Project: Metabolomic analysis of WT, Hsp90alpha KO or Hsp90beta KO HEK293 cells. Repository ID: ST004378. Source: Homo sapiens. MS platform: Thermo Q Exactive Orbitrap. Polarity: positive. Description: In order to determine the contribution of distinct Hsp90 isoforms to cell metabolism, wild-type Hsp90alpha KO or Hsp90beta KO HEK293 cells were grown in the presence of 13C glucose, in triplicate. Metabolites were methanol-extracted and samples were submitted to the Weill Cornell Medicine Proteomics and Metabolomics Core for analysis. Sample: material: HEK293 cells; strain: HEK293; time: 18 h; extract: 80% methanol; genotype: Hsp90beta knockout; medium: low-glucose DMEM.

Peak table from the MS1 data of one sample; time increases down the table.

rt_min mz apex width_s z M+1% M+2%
7.34 127.050 3.0e4 59 - - -
7.34 396.120 3.0e4 6 - - -
7.36 196.058 7.2e4 13 - - -
7.36 374.138 3.9e4 9 - - -
7.36 204.087 3.1e4 43 - - -
7.38 156.065 6.0e4 15 - - -
7.38 174.076 6.0e4 13 - - -
7.38 325.047 3.9e4 11 - - -
7.38 194.102 3.2e4 14 - - -
7.38 366.073 3.0e4 11 - - -
7.40 170.117 1.5e5 15 - - -
7.40 303.065 1.0e5 19 - - -
7.40 294.154 8.7e4 21 - - -
7.40 334.159 8.5e4 11 - - -
7.40 214.064 4.7e4 11 - - -
7.40 360.126 4.7e4 16 - - -
7.40 168.123 3.5e4 50 - - -
7.40 265.034 2.9e4 24 - - -
7.40 222.112 2.8e4 15 - - -
7.42 80.049 3.3e5 15 - - -
7.42 300.174 2.1e5 25 - - -
7.42 199.039 6.8e4 70 - - -
7.42 287.087 4.0e4 19 - - -
7.42 382.108 3.4e4 10 - - -
7.42 328.139 3.1e4 18 - - -
7.44 206.094 6.6e4 14 - - -
7.44 146.019 5.5e4 39 - - -
7.44 112.050 5.0e4 49 - - -
7.44 140.969 4.9e4 11 - - -
7.44 334.038 3.2e4 19 - - -
7.44 143.073 2.9e4 14 - - -
7.44 344.091 2.9e4 13 - - -
7.44 284.070 2.8e4 23 - - -
7.44 260.053 2.8e4 16 - - -
7.46 159.092 3.6e5 16 - - -
7.46 144.081 1.3e5 15 - - -
7.46 414.077 1.2e5 14 1 24 -
7.46 170.060 1.0e5 14 - - -
7.46 132.081 9.9e4 14 - - -
7.46 194.085 7.1e4 69 - - -
7.46 356.141 6.0e4 11 - - -
7.46 244.092 5.6e4 15 - - -
7.46 420.093 5.0e4 14 - - -
7.46 596.185 4.8e4 9 - - -
7.46 155.081 4.6e4 49 - - -
7.46 282.164 4.4e4 20 - - -
7.46 398.099 4.3e4 14 - - -
7.46 130.065 4.1e4 23 - - -
7.46 447.133 3.7e4 14 - - -
7.46 172.116 3.3e4 52 - - -
7.46 226.048 3.3e4 52 - - -
7.46 195.026 3.3e4 18 - - -
7.46 469.115 2.9e4 9 - - -
7.46 250.099 2.8e4 23 - - -
7.46 475.132 2.8e4 10 - - -
7.46 169.079 2.7e4 59 - - -
7.46 166.107 2.7e4 42 - - -
7.48 392.094 2.4e5 11 1 16 -
7.48 146.060 2.3e5 15 1 10 -
7.48 227.079 1.9e5 9 - - -
7.48 244.079 1.7e5 20 - - -
7.48 378.082 1.2e5 11 - - -
7.48 297.105 1.2e5 11 - - -
7.48 321.078 1.0e5 13 - - -
7.48 248.026 1.0e5 19 - - -
7.48 243.053 9.0e4 10 - - -
7.48 541.146 9.0e4 10 - - -
7.48 322.156 8.7e4 16 - - -
7.48 154.072 8.4e4 14 - - -
7.48 266.074 8.2e4 13 - - -
7.48 208.075 6.9e4 76 - - -
7.48 156.077 6.5e4 24 - - -
7.48 316.136 5.0e4 11 - - -
7.48 585.110 4.9e4 11 - - -
7.48 525.168 4.8e4 10 - - -
7.48 582.272 4.7e4 21 - - -
7.48 376.117 4.6e4 10 - - -
7.48 131.081 4.4e4 52 - - -
7.48 134.031 4.3e4 13 - - -
7.48 74.023 3.9e4 16 - - -
7.48 269.124 3.7e4 11 - - -
7.48 172.040 3.7e4 10 - - -
7.48 229.031 3.6e4 16 - - -
7.48 234.046 3.5e4 18 - - -
7.48 371.192 3.4e4 18 - - -
7.48 422.213 3.3e4 18 - - -
7.48 170.081 2.9e4 48 - - -
7.48 600.283 2.8e4 32 - - -
7.48 397.077 2.7e4 11 - - -
7.51 204.134 9.8e4 15 - - -
7.51 275.123 9.6e4 13 - - -
7.51 470.130 8.8e4 9 1 31 27
7.51 365.055 7.1e4 9 - - -
7.51 273.075 5.2e4 15 - - -
7.51 205.105 4.2e4 14 - - -
7.51 213.123 4.0e4 19 - - -
7.51 208.064 3.8e4 11 - - -
7.51 171.942 3.0e4 15 - - -
7.51 547.150 2.9e4 9 - - -
7.51 118.065 2.8e4 18 - - -
